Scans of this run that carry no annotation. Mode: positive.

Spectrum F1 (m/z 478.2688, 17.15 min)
peakList <- data.frame(mz = c(69.0673, 109.1013, 161.0962, 173.0985, 175.1110, 176.1144, 185.0964, 187.1140, 199.1150, 201.1287, 213.1218, 227.1421, 228.1393, 241.1638, 242.1718, 283.2068, 284.2069, 287.1682),
  intensity = c(6, 23, 13, 29, 79, 11, 18, 7, 19, 6, 14, 82, 14, 11, 6, 100, 29, 6))

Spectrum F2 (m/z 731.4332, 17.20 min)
peakList <- data.frame(mz = c(123.1187, 173.0943, 175.1121, 199.1086, 227.1482, 265.1900, 283.2049, 284.2105, 285.2203, 287.1628, 311.1630, 329.1776, 343.2350, 415.1697, 415.2321, 457.3178, 491.2198, 567.4233),
  intensity = c(6, 10, 25, 9, 20, 8, 100, 19, 7, 7, 6, 14, 10, 10, 11, 6, 6, 6))

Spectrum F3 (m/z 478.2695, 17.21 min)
peakList <- data.frame(mz = c(69.0697, 147.0810, 161.0934, 171.0780, 173.0952, 175.1119, 176.1165, 185.0955, 187.1140, 199.1142, 213.1281, 227.1426, 228.1463, 241.1588, 283.2067, 284.2086, 287.1637, 288.1667),
  intensity = c(10, 7, 11, 7, 32, 57, 12, 14, 9, 21, 9, 83, 13, 9, 100, 26, 8, 7))

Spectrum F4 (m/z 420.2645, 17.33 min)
peakList <- data.frame(mz = c(69.0325, 95.0833, 109.1015, 147.0773, 159.0831, 171.0764, 173.0949, 175.1131, 176.1142, 185.0999, 187.1091, 199.1154, 213.1300, 227.1433, 228.1527, 241.1558, 283.2039, 284.2090),
  intensity = c(11, 7, 10, 7, 8, 8, 24, 77, 10, 23, 14, 10, 12, 71, 12, 15, 100, 22))

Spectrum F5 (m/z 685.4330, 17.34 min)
peakList <- data.frame(mz = c(171.0814, 175.1107, 213.1374, 215.1431, 225.1270, 227.1439, 229.1641, 281.1900, 283.2057, 284.2149, 297.2201, 565.4022, 566.4033, 567.4052, 625.4258, 625.5403, 626.4169, 685.4385),
  intensity = c(8, 12, 9, 10, 10, 13, 12, 23, 17, 8, 9, 100, 48, 10, 22, 8, 17, 8))

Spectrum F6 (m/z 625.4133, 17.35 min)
peakList <- data.frame(mz = c(69.0681, 171.0788, 173.0977, 215.1446, 225.1199, 227.1428, 229.1579, 241.1566, 281.1864, 283.2053, 285.2241, 287.1626, 288.1610, 297.2267, 455.3168, 565.4091, 566.4063, 567.4224),
  intensity = c(12, 11, 10, 9, 12, 52, 9, 9, 21, 28, 13, 35, 13, 14, 14, 100, 44, 9))

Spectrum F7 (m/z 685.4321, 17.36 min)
peakList <- data.frame(mz = c(171.0793, 175.1118, 215.1434, 225.1249, 227.1436, 229.1601, 281.1900, 283.2075, 284.2028, 285.2282, 287.1645, 297.2238, 453.2744, 565.4066, 566.4039, 567.4189, 625.4186, 626.4377),
  intensity = c(8, 16, 7, 8, 11, 14, 25, 16, 8, 9, 9, 10, 9, 100, 57, 8, 31, 20))

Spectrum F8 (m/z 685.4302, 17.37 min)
peakList <- data.frame(mz = c(173.0968, 175.1135, 189.1252, 225.1284, 227.1441, 229.1556, 269.1904, 281.1885, 283.2050, 285.2208, 287.1697, 297.2195, 453.2804, 565.4067, 566.4069, 567.4068, 625.4318, 626.4249),
  intensity = c(8, 10, 8, 10, 12, 12, 8, 14, 15, 10, 8, 12, 8, 100, 50, 9, 21, 12))

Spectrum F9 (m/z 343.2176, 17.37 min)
peakList <- data.frame(mz = c(69.0696, 81.0706, 109.1010, 161.0972, 171.0866, 172.0858, 173.0958, 175.1127, 176.1163, 185.0966, 199.1130, 201.1261, 213.1286, 215.1422, 227.1432, 228.1452, 241.1609, 283.2023),
  intensity = c(17, 11, 16, 12, 11, 11, 50, 93, 11, 66, 29, 12, 24, 13, 100, 14, 13, 41))

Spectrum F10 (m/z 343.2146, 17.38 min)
peakList <- data.frame(mz = c(69.0703, 109.1031, 159.0849, 161.0951, 171.0833, 173.0971, 174.0976, 175.1128, 176.1141, 185.0972, 186.1046, 199.1096, 213.1271, 227.1445, 228.1432, 241.1566, 283.2073, 284.2074),
  intensity = c(11, 17, 13, 9, 10, 37, 8, 99, 12, 69, 11, 23, 19, 100, 18, 13, 44, 9))

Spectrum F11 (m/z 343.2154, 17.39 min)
peakList <- data.frame(mz = c(69.0694, 109.1036, 161.0948, 171.0809, 173.0964, 175.1135, 176.1165, 185.0979, 186.1004, 187.1107, 199.1142, 201.1227, 213.1277, 215.1479, 227.1436, 228.1477, 241.1626, 283.2050),
  intensity = c(20, 12, 16, 17, 54, 93, 14, 62, 14, 15, 30, 11, 31, 13, 100, 22, 15, 56))

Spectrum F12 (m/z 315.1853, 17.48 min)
peakList <- data.frame(mz = c(53.9035, 67.0544, 69.0705, 81.0695, 109.1017, 110.1031, 161.0936, 189.0897, 207.0983, 229.1301, 300.0565, 301.0644),
  intensity = c(3, 19, 3, 6, 100, 14, 4, 10, 15, 3, 4, 3))

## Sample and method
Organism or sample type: Eremophila glabra
Acquired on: micrOTOF-Q II
Study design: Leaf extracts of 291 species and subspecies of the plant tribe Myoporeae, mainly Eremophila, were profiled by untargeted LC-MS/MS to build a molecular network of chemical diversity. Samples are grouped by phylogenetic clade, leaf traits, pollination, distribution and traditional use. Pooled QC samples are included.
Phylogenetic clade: h14
Material: leaf extract
Setting: eremean
Data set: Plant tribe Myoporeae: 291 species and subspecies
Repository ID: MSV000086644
